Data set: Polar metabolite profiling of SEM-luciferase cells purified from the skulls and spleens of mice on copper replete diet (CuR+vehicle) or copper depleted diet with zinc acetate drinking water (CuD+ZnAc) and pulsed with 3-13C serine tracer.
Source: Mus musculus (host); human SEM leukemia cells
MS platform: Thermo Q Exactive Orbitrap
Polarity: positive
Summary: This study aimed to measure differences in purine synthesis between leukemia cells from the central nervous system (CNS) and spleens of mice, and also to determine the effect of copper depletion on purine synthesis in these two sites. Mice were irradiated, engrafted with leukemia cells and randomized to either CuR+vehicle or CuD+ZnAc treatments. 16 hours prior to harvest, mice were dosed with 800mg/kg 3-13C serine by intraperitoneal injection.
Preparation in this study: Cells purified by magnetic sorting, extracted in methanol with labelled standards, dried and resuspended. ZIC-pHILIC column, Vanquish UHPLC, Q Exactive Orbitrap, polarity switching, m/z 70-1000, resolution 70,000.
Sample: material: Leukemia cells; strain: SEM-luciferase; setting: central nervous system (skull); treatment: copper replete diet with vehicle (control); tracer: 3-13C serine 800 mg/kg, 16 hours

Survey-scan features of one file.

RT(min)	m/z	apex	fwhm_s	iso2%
9.61	777.082	2.3e6	8	-
9.61	917.603	2.3e6	8	-
9.61	706.570	2.2e6	7	-
9.61	739.073	2.0e6	9	-
9.61	847.594	1.9e6	7	-
9.61	988.116	1.7e6	8	-
9.63	130.158	5.4e6	15	-
9.67	825.570	1.6e6	5	-
9.70	305.015	6.1e6	26	-
9.70	804.048	2.7e6	8	-
9.72	136.061	7.1e6	7	-
9.72	88.112	3.2e6	9	-
9.74	663.026	2.8e6	8	-
9.76	102.127	1.1e7	16	-
9.78	164.008	6.7e6	36	-
9.80	293.088	4.5e7	36	-
9.84	647.424	6.9e6	59	-
9.86	465.049	4.9e6	13	3
9.90	112.050	2.9e6	14	-
9.92	102.127	1.3e7	62	1
9.93	136.061	6.4e6	16	-
9.93	335.060	5.9e6	11	-
9.93	263.116	2.1e6	13	-
9.95	499.993	1.7e6	13	-
10.03	88.112	6.3e6	18	-
10.03	338.062	2.2e6	14	-
10.03	276.146	2.0e6	15	-
10.05	233.109	2.0e6	13	-
10.09	223.071	8.8e6	15	5
10.13	588.052	5.7e6	10	5
10.15	447.041	4.4e7	13	3
10.15	324.045	2.1e7	14	2
10.15	112.050	4.5e6	15	-
10.15	346.025	1.8e6	14	-
10.24	130.158	5.4e6	21	-
10.26	88.112	1.1e7	83	-
10.26	113.107	1.6e6	91	-
10.28	648.988	8.7e6	16	8
10.30	136.061	1.0e7	10	-
10.34	428.011	8.2e6	22	5
10.36	507.970	1.7e8	16	7
10.36	529.952	6.2e6	18	7
10.41	287.054	1.7e6	16	-
10.43	136.061	1.2e7	16	4
10.45	348.054	4.1e6	29	5
10.47	584.054	1.6e7	14	5
10.47	589.010	1.6e6	15	-
10.51	404.987	3.7e7	16	3
10.55	422.013	2.5e7	16	3
10.55	545.994	2.0e6	17	-
10.57	104.107	3.2e7	9	-
10.57	291.120	3.1e6	12	-
10.59	152.056	4.5e6	15	-
10.61	364.048	3.1e7	15	3
10.61	426.966	2.4e6	16	-
10.64	386.028	1.7e6	15	-
10.68	134.044	1.7e6	15	-
10.70	177.050	2.4e6	12	-
10.72	104.107	3.7e7	7	-
10.76	104.107	3.9e7	27	-
10.82	375.095	1.7e7	14	3
10.86	427.070	2.6e6	14	8
10.86	205.153	2.0e6	23	-
10.88	136.061	9.8e6	56	-
10.89	444.354	1.7e6	312	-
10.91	102.127	7.4e6	35	-
10.93	74.096	5.0e6	227	-
10.93	277.093	3.3e6	12	-
10.99	242.636	3.6e6	16	-
10.99	305.086	1.9e6	13	-
11.01	404.003	1.7e7	15	3
11.28	238.033	2.6e6	13	5
11.34	175.143	4.7e6	17	-
11.34	746.065	3.9e6	13	16
11.34	262.043	1.7e6	128	-
11.40	590.055	1.6e6	14	7
11.43	203.148	3.6e7	21	-
11.47	102.127	5.6e6	6	-
11.49	613.125	1.5e7	14	9
11.49	709.758	2.2e6	39	-
11.51	322.063	1.7e6	13	-
11.57	484.946	3.5e7	14	4
11.57	501.972	2.6e7	14	3
11.57	709.901	3.3e6	39	-
11.57	506.925	3.1e6	15	-
11.57	621.410	1.7e6	22	-
11.57	710.331	1.6e6	39	-
11.59	102.127	5.7e6	23	-
11.59	710.044	2.7e6	42	-
11.59	621.285	1.6e6	31	-
11.63	710.187	2.1e6	40	-
11.67	444.006	1.8e7	17	4
11.86	828.058	1.7e6	24	-
11.86	828.225	1.6e6	50	-
11.88	483.962	2.0e7	14	3
11.88	365.030	5.4e6	12	5
11.90	215.014	2.4e6	19	-
11.92	361.023	2.0e6	20	-
11.92	340.987	1.6e6	21	-
11.97	606.050	2.3e6	15	8
